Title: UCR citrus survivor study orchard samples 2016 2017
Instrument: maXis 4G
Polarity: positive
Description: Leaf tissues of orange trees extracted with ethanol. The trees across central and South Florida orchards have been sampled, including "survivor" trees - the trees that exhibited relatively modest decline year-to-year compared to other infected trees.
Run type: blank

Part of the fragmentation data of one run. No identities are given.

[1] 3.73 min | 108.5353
99.073 (0.10)
98.609 (0.05)
98.586 (0.05)
98.511 (1.00)
98.449 (0.08)
83.060 (0.09)

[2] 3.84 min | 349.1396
349.135 (1.00)
345.080 (0.06)
334.892 (0.10)
324.368 (0.08)
313.894 (0.13)
310.751 (0.06)
307.070 (0.07)
297.106 (0.07)
289.897 (0.09)
269.926 (0.06)
266.883 (0.08)
250.931 (0.09)
241.038 (0.07)
229.088 (0.07)
216.910 (0.05)
216.043 (0.07)
201.946 (0.07)
90.974 (0.07)

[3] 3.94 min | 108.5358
96.007 (0.40)
87.004 (1.00)
86.986 (0.17)
77.000 (0.17)

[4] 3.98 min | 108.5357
95.987 (0.32)
95.027 (0.29)
87.003 (1.00)

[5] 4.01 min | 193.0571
193.059 (0.37)
184.223 (0.22)
184.049 (0.18)
182.081 (0.11)
179.033 (0.21)
177.125 (0.10)
170.038 (1.00)
161.034 (0.41)
152.062 (0.16)
135.045 (0.33)
128.017 (0.23)
125.004 (0.16)
123.964 (0.13)
92.976 (0.16)

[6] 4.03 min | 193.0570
193.056 (1.00)
187.959 (0.15)
184.058 (0.14)
174.994 (0.28)
170.041 (0.52)
169.048 (0.16)
161.037 (0.19)
133.081 (0.14)
110.955 (0.56)
89.059 (0.17)

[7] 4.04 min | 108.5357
105.000 (0.26)
96.009 (1.00)
94.993 (0.28)
87.004 (0.84)
78.003 (0.19)

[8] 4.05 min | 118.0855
118.085 (1.00)
100.075 (0.03)

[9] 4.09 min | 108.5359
106.520 (0.06)
106.311 (0.04)
98.510 (1.00)
96.009 (0.15)
87.004 (0.41)

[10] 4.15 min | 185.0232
182.057 (0.35)
181.117 (0.24)
181.000 (0.38)
179.045 (1.00)
174.972 (0.77)
164.969 (0.38)
162.998 (0.27)
162.013 (0.23)
161.038 (0.67)
155.085 (0.35)
152.030 (0.31)
144.997 (0.31)
144.040 (0.40)
142.984 (0.69)
133.977 (0.70)
84.959 (0.27)
83.007 (0.24)
75.025 (0.31)

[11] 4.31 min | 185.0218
182.047 (0.13)
172.971 (0.53)
171.078 (0.16)
170.044 (1.00)
170.021 (0.11)
161.035 (0.40)
160.969 (0.10)
152.027 (0.20)
142.985 (0.11)
136.955 (0.12)
134.974 (0.11)
133.978 (0.27)
133.042 (0.12)
131.974 (0.11)
124.978 (0.16)
119.976 (0.11)
113.964 (0.14)
84.959 (0.11)

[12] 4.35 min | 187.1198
187.121 (1.00)
182.025 (0.19)
181.915 (0.08)
181.089 (0.09)
181.013 (0.17)
164.004 (0.10)
163.116 (0.17)
128.949 (0.09)
84.956 (0.09)

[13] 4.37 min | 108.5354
106.031 (1.00)
96.008 (0.82)
95.128 (0.84)
95.013 (0.87)
88.021 (0.82)
87.003 (0.61)

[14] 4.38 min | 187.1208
187.121 (1.00)
181.128 (0.08)
181.013 (0.04)
180.016 (0.06)
179.998 (0.05)
165.003 (0.09)
163.122 (0.05)
162.991 (0.06)
144.991 (0.04)
142.996 (0.07)
126.955 (0.05)
99.993 (0.09)

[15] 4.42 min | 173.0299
170.041 (0.22)
168.029 (0.11)
159.993 (0.10)
151.982 (0.07)
150.015 (1.00)
149.020 (0.06)
148.018 (0.06)
147.038 (0.05)
146.065 (0.11)
145.073 (0.09)
140.033 (0.05)
131.996 (0.18)
84.958 (0.05)
78.997 (0.09)

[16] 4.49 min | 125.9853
125.986 (0.22)
120.034 (0.08)
102.968 (0.27)
84.959 (1.00)

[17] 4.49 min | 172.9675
166.074 (0.06)
161.033 (0.09)
154.166 (0.05)
152.031 (0.09)
151.981 (0.06)
150.016 (1.00)
149.940 (0.14)
145.075 (0.08)
140.054 (0.07)
132.004 (0.08)
130.970 (0.08)
125.983 (0.09)
123.077 (0.07)
122.019 (0.07)
104.008 (0.06)
84.957 (0.07)

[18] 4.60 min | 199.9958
199.995 (0.64)
197.072 (0.10)
195.058 (0.14)
188.969 (0.13)
177.976 (0.15)
177.041 (0.12)
176.979 (1.00)
176.012 (0.25)
175.968 (0.19)
175.920 (0.12)
159.943 (0.09)
157.999 (0.17)
154.073 (0.11)
141.959 (0.09)
115.005 (0.12)
106.992 (0.11)
84.959 (0.11)
83.086 (0.09)

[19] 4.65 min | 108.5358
98.989 (0.09)
98.511 (1.00)
98.471 (0.05)
96.009 (0.19)
95.509 (0.11)
89.507 (0.09)
78.000 (0.09)

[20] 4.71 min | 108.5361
98.018 (0.97)
96.007 (0.70)
87.004 (0.97)
81.070 (1.00)

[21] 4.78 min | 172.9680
170.037 (0.21)
162.006 (0.08)
161.039 (0.20)
151.016 (0.14)
150.013 (1.00)
132.003 (0.11)
130.004 (0.09)
122.018 (0.15)
121.030 (0.12)
116.058 (0.06)
116.001 (0.10)
115.959 (0.07)
104.007 (0.13)

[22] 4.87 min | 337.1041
337.101 (1.00)
330.927 (0.16)
315.096 (0.11)
312.893 (0.10)
311.910 (0.09)
294.917 (0.30)
292.909 (0.10)
290.909 (0.08)
280.914 (0.09)
274.889 (0.08)
270.906 (0.11)
270.886 (0.10)
245.109 (0.08)
225.940 (0.08)
201.055 (0.10)
154.945 (0.09)
150.973 (0.08)
149.129 (0.08)

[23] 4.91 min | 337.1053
337.106 (1.00)
335.214 (0.04)
332.876 (0.06)
330.932 (0.04)
324.901 (0.04)
318.928 (0.08)
312.923 (0.09)
309.895 (0.04)
306.910 (0.04)
301.319 (0.05)
299.066 (0.04)
296.921 (0.04)
294.920 (0.04)
290.912 (0.03)
254.911 (0.03)
241.035 (0.04)
222.881 (0.04)
177.045 (0.07)

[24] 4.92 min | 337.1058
337.109 (1.00)
333.916 (0.05)
333.072 (0.05)
330.920 (0.04)
313.889 (0.07)
312.935 (0.08)
294.921 (0.06)
290.890 (0.12)
281.957 (0.05)
278.897 (0.04)
266.938 (0.04)
265.053 (0.05)
259.098 (0.07)
250.935 (0.04)
249.042 (0.04)
230.045 (0.05)
217.147 (0.04)
172.970 (0.06)

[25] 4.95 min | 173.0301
168.026 (0.08)
161.038 (0.12)
156.938 (0.13)
151.021 (0.10)
150.013 (1.00)
149.943 (0.20)
149.019 (0.10)
147.988 (0.12)
141.956 (0.11)
132.003 (0.24)
127.000 (0.07)
122.020 (0.08)
114.950 (0.14)
88.010 (0.12)

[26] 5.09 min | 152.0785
152.079 (1.00)
146.053 (0.20)
146.028 (0.30)
141.075 (0.19)
138.065 (0.78)
134.057 (0.15)
133.062 (0.17)
129.064 (0.86)
129.015 (0.17)
128.023 (0.20)
127.086 (0.11)
126.046 (0.40)
123.044 (0.23)
117.042 (0.49)
108.962 (0.15)

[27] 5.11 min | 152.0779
152.078 (0.89)
150.077 (0.40)
149.885 (0.20)
138.068 (0.34)
138.019 (0.17)
135.102 (0.21)
132.042 (0.18)
131.144 (0.26)
130.033 (0.12)
129.063 (1.00)
128.023 (0.37)
124.085 (0.13)
124.045 (0.37)
116.002 (0.18)
101.027 (0.36)
98.989 (0.28)

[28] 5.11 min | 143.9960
143.997 (0.17)
138.063 (0.30)
138.030 (0.15)
129.062 (1.00)
125.987 (0.29)
125.020 (0.10)
122.018 (0.60)
120.059 (0.42)
118.053 (0.30)
117.026 (0.18)
110.033 (0.23)
108.040 (0.33)
105.031 (0.17)
104.005 (0.16)
102.970 (0.13)
100.041 (0.20)
97.988 (0.23)
84.960 (0.48)

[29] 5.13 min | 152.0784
150.085 (0.86)
150.073 (1.00)
135.096 (0.48)
132.004 (0.45)
129.058 (0.84)
119.022 (0.48)
83.086 (0.45)

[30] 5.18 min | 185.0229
182.049 (0.28)
180.017 (0.36)
179.106 (0.24)
179.042 (0.40)
179.019 (0.35)
174.982 (0.29)
172.965 (0.25)
170.040 (1.00)
167.012 (0.33)
162.012 (0.28)
161.036 (0.71)
156.977 (0.29)
152.036 (0.43)
146.001 (0.28)
143.003 (0.31)
142.986 (0.28)
141.074 (0.42)
129.069 (0.52)

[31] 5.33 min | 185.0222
183.045 (0.30)
179.048 (0.36)
174.982 (0.20)
172.970 (0.60)
170.042 (1.00)
170.000 (0.33)
162.010 (0.18)
161.973 (0.57)
160.919 (0.18)
155.062 (0.18)
153.069 (0.36)
152.031 (0.31)
143.025 (0.31)
142.985 (0.81)
142.959 (0.36)
135.945 (0.28)
133.978 (0.31)
124.042 (0.26)

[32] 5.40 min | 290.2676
290.268 (1.00)
288.290 (0.21)
278.940 (0.11)
275.077 (0.19)
266.908 (0.10)
266.037 (0.10)
263.935 (0.11)
257.066 (0.29)
251.912 (0.16)
251.069 (0.13)
242.251 (0.10)
229.087 (0.23)
225.006 (0.10)
220.930 (0.10)
211.029 (0.11)
194.918 (0.11)
122.074 (0.09)
99.985 (0.10)

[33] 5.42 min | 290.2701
290.267 (1.00)
282.073 (0.10)
276.078 (0.09)
269.082 (0.11)
268.910 (0.08)
268.048 (0.11)
266.065 (0.17)
252.075 (0.08)
251.065 (0.38)
242.922 (0.08)
242.249 (0.54)
238.960 (0.08)
229.085 (0.21)
211.064 (0.09)
161.049 (0.10)
122.078 (0.08)
115.075 (0.10)
90.977 (0.09)

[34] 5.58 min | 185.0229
181.973 (0.28)
179.054 (0.63)
179.004 (0.93)
172.966 (1.00)
171.088 (0.37)
170.037 (0.85)
161.034 (0.99)
157.069 (0.41)
152.030 (0.50)
146.960 (0.40)
142.986 (0.97)
129.063 (0.34)
128.060 (0.32)
119.955 (0.32)

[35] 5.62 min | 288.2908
288.289 (1.00)
275.074 (0.29)
266.982 (0.14)
266.073 (0.16)
258.227 (0.12)
257.922 (0.11)
255.922 (0.09)
239.931 (0.10)
238.040 (0.11)
229.086 (0.45)
228.888 (0.11)
218.921 (0.10)
158.965 (0.10)
146.051 (0.11)
143.992 (0.08)
143.053 (0.08)
106.086 (0.13)
105.033 (0.09)

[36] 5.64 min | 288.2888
288.285 (1.00)
284.940 (0.08)
283.919 (0.08)
282.288 (0.13)
275.076 (0.27)
245.929 (0.07)
245.893 (0.11)
245.072 (0.08)
244.099 (0.10)
243.101 (0.07)
241.037 (0.07)
229.088 (0.26)
229.028 (0.10)
222.042 (0.08)
175.039 (0.07)
170.038 (0.09)
169.043 (0.07)
106.080 (0.16)

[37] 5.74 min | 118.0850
118.086 (1.00)
105.521 (0.11)

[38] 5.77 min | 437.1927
437.194 (1.00)
414.894 (0.09)
413.428 (0.09)
379.902 (0.08)
378.876 (0.09)
375.463 (0.09)
368.886 (0.13)
361.862 (0.08)
358.902 (0.09)
350.876 (0.08)
348.900 (0.09)
326.858 (0.08)
320.903 (0.12)
318.856 (0.09)
277.124 (0.10)
207.133 (0.10)
169.838 (0.09)
149.137 (0.08)

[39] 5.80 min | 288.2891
288.289 (1.00)
283.055 (0.06)
278.078 (0.06)
276.698 (0.05)
275.926 (0.08)
275.068 (0.09)
268.273 (0.07)
266.061 (0.06)
265.025 (0.06)
258.943 (0.10)
257.063 (0.08)
255.102 (0.07)
249.047 (0.08)
229.081 (0.11)
219.904 (0.07)
218.968 (0.07)
218.940 (0.09)
168.057 (0.06)

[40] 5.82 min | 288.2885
288.291 (1.00)
280.925 (0.08)
275.079 (0.14)
269.914 (0.16)
266.071 (0.19)
263.896 (0.08)
251.120 (0.10)
248.056 (0.12)
247.057 (0.07)
243.112 (0.14)
241.036 (0.09)
240.909 (0.09)
237.934 (0.08)
230.087 (0.10)
229.086 (0.13)
186.927 (0.10)
153.972 (0.09)

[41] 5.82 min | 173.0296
170.950 (0.08)
168.016 (0.09)
161.036 (0.11)
155.086 (0.08)
152.060 (0.12)
152.026 (0.21)
150.013 (1.00)
133.928 (0.12)
132.005 (0.15)
131.928 (0.14)
129.067 (0.09)
87.952 (0.05)

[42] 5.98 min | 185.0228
179.046 (0.60)
176.045 (0.17)
175.047 (0.13)
174.039 (0.07)
170.039 (1.00)
162.009 (0.23)
161.037 (0.47)
160.913 (0.07)
159.972 (0.13)
152.941 (0.12)
142.985 (0.27)
134.979 (0.12)
129.069 (0.12)
124.032 (0.10)
117.979 (0.09)
102.996 (0.05)

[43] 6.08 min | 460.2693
460.273 (0.80)
420.859 (0.09)
416.890 (0.10)
416.214 (0.15)
415.211 (0.56)
415.147 (0.09)
414.471 (0.11)
388.975 (0.08)
388.879 (0.08)
371.876 (0.09)
362.700 (0.08)
334.865 (0.10)
324.059 (0.12)
281.138 (0.21)
135.077 (0.25)
120.082 (0.10)
119.084 (1.00)
79.054 (0.09)

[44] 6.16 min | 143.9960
143.998 (0.25)
133.967 (0.06)
122.018 (1.00)
121.993 (0.09)
119.016 (0.05)
116.999 (0.09)
84.958 (0.37)
83.022 (0.13)

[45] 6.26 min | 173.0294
170.039 (0.07)
163.055 (0.11)
161.067 (0.11)
151.903 (0.05)
150.015 (1.00)
149.935 (0.07)
147.045 (0.08)
132.003 (0.21)
131.930 (0.05)
122.016 (0.14)

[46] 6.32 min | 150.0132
150.014 (1.00)
147.019 (0.05)
137.998 (0.09)
134.940 (0.07)
132.005 (0.31)
129.067 (0.08)
128.020 (0.18)
105.042 (0.05)

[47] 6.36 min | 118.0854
118.124 (0.16)
118.086 (1.00)
117.977 (0.05)
117.071 (0.05)

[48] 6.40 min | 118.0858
118.084 (1.00)
113.962 (0.10)
100.111 (0.07)
76.933 (0.05)

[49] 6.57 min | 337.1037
337.102 (1.00)
324.112 (0.07)
320.925 (0.08)
316.901 (0.08)
312.944 (0.09)
308.904 (0.09)
305.875 (0.05)
303.056 (0.05)
296.862 (0.05)
286.898 (0.05)
277.111 (0.09)
254.879 (0.08)
239.932 (0.08)
219.050 (0.09)
215.060 (0.06)
210.068 (0.07)
193.104 (0.08)
181.157 (0.05)

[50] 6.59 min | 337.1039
337.103 (1.00)
335.197 (0.07)
317.930 (0.06)
303.929 (0.05)
303.898 (0.05)
297.897 (0.14)
295.180 (0.05)
294.905 (0.04)
294.115 (0.06)
286.894 (0.07)
270.919 (0.05)
269.927 (0.08)
267.915 (0.07)
254.865 (0.05)
252.905 (0.04)
219.045 (0.04)
215.944 (0.04)
203.067 (0.04)

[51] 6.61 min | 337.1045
337.101 (1.00)
335.177 (0.09)
312.927 (0.22)
309.899 (0.12)
308.910 (0.14)
303.004 (0.14)
298.891 (0.08)
297.135 (0.16)
294.903 (0.11)
290.907 (0.16)
282.926 (0.11)
270.966 (0.08)
260.094 (0.08)
229.088 (0.08)
188.916 (0.10)
172.955 (0.10)
101.061 (0.07)
84.959 (0.09)

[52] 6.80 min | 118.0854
118.084 (1.00)
76.932 (0.07)

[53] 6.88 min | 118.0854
118.124 (0.18)
118.086 (1.00)
116.971 (0.05)
116.696 (0.10)

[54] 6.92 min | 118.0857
118.085 (1.00)
94.035 (0.07)

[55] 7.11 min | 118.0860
118.085 (1.00)
93.947 (0.05)

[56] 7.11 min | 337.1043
337.099 (1.00)
331.047 (0.06)
323.906 (0.06)
320.870 (0.05)
314.974 (0.08)
312.922 (0.23)
303.024 (0.05)
295.910 (0.05)
290.901 (0.06)
277.045 (0.05)
276.959 (0.05)
276.889 (0.06)
275.076 (0.06)
272.889 (0.09)
267.913 (0.06)
240.115 (0.06)
206.044 (0.04)
184.975 (0.06)

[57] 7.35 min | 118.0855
118.085 (1.00)
98.985 (0.09)

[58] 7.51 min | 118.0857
118.085 (1.00)
88.027 (0.11)

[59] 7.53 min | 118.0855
118.086 (1.00)
113.938 (0.06)

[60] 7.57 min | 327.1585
327.154 (1.00)
325.275 (0.10)
325.222 (0.08)
312.133 (0.07)
304.862 (0.07)
300.914 (0.09)
297.145 (0.07)
297.106 (0.17)
282.925 (0.08)
271.095 (0.45)
253.082 (0.20)
244.085 (0.08)
239.075 (0.22)
229.052 (0.17)
225.874 (0.08)
175.037 (0.07)
95.017 (0.13)
81.069 (0.09)

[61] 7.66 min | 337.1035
337.105 (1.00)
331.816 (0.08)
322.883 (0.10)
317.097 (0.07)
314.916 (0.06)
312.929 (0.12)
307.846 (0.05)
306.903 (0.15)
302.006 (0.06)
299.901 (0.08)
296.868 (0.06)
296.334 (0.07)
291.026 (0.07)
288.888 (0.06)
259.088 (0.06)
253.194 (0.07)
228.927 (0.07)
176.044 (0.06)

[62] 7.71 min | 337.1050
337.102 (1.00)
333.085 (0.10)
329.132 (0.11)
324.375 (0.19)
312.927 (0.11)
308.901 (0.09)
306.982 (0.11)
305.969 (0.14)
302.922 (0.09)
297.895 (0.08)
296.915 (0.11)
282.139 (0.12)
270.905 (0.09)
239.094 (0.09)
228.988 (0.09)
224.930 (0.09)
217.118 (0.08)
105.033 (0.09)

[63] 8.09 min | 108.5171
97.028 (1.00)
87.001 (0.37)
78.000 (0.87)

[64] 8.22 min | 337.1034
337.105 (1.00)
326.912 (0.07)
312.909 (0.10)
302.905 (0.08)
301.134 (0.08)
294.909 (0.07)
288.986 (0.06)
287.895 (0.10)
285.253 (0.07)
284.854 (0.11)
269.110 (0.06)
260.917 (0.07)
258.935 (0.09)
240.918 (0.07)
235.999 (0.06)
217.050 (0.06)
151.099 (0.07)
89.057 (0.06)

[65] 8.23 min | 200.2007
194.998 (0.51)
189.069 (0.33)
188.101 (0.53)
184.965 (0.78)
178.194 (0.15)
176.026 (0.46)
175.975 (1.00)
158.963 (0.32)
139.047 (0.21)
131.990 (0.25)
111.116 (0.35)

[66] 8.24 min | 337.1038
337.106 (1.00)
326.882 (0.05)
312.911 (0.04)
311.908 (0.12)
308.906 (0.06)
305.373 (0.06)
297.336 (0.05)
277.139 (0.05)
271.906 (0.06)
258.927 (0.07)
252.905 (0.07)
250.929 (0.06)
244.115 (0.06)
230.929 (0.06)
229.097 (0.07)
220.935 (0.06)
200.857 (0.04)
137.056 (0.07)

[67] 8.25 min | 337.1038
337.104 (1.00)
335.031 (0.07)
321.233 (0.05)
313.926 (0.06)
312.924 (0.14)
308.912 (0.14)
307.141 (0.10)
304.892 (0.07)
294.908 (0.06)
276.906 (0.04)
262.870 (0.06)
251.023 (0.05)
176.044 (0.08)
162.906 (0.05)

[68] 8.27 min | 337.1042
337.100 (1.00)
335.076 (0.03)
329.848 (0.03)
329.339 (0.05)
326.957 (0.04)
321.882 (0.07)
312.931 (0.04)
311.889 (0.10)
308.907 (0.10)
308.865 (0.04)
308.018 (0.08)
294.960 (0.05)
291.893 (0.05)
290.896 (0.08)
279.907 (0.07)
229.099 (0.09)
205.192 (0.04)
176.942 (0.08)

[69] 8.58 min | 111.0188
111.020 (0.15)
109.017 (0.14)
105.014 (0.13)
100.950 (0.08)
100.011 (0.22)
97.008 (1.00)
96.011 (0.73)
95.979 (0.17)
88.026 (0.20)
88.005 (0.36)
87.003 (0.44)
86.990 (0.11)

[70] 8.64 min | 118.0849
118.086 (1.00)
76.932 (0.07)

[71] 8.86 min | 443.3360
443.332 (1.00)
406.287 (0.05)
405.868 (0.05)
403.195 (0.05)
400.179 (0.06)
386.958 (0.04)
379.865 (0.05)
376.370 (0.04)
366.889 (0.04)
360.863 (0.04)
344.925 (0.06)
327.883 (0.05)
327.355 (0.06)
319.899 (0.06)
273.129 (0.04)
242.036 (0.05)
196.905 (0.04)
193.062 (0.05)

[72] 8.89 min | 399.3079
399.309 (1.00)
383.860 (0.09)
364.853 (0.09)
362.415 (0.09)
362.373 (0.15)
359.860 (0.10)
351.914 (0.09)
350.875 (0.09)
346.392 (0.08)
338.863 (0.08)
325.212 (0.11)
322.149 (0.08)
288.917 (0.08)
267.880 (0.09)
258.911 (0.09)
240.921 (0.13)
149.058 (0.08)
108.990 (0.11)

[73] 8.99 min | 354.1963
332.224 (0.14)
331.861 (0.08)
331.117 (0.10)
326.202 (0.11)
321.197 (0.15)
308.688 (0.09)
303.182 (1.00)
300.868 (0.08)
288.925 (0.09)
285.174 (0.16)
276.058 (0.13)
275.053 (0.09)
267.146 (0.16)
266.872 (0.13)
251.069 (0.09)
232.967 (0.13)
217.187 (0.11)
217.080 (0.10)

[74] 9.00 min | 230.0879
230.088 (1.00)
213.054 (0.23)
209.051 (0.14)
203.168 (0.11)
199.064 (0.13)
197.057 (0.13)
189.041 (0.18)
187.076 (0.14)
187.042 (0.40)
185.052 (0.15)
175.037 (0.36)
173.065 (0.20)
159.041 (0.20)
155.087 (0.17)
145.105 (0.14)
131.051 (0.23)
129.067 (0.11)
103.067 (0.15)
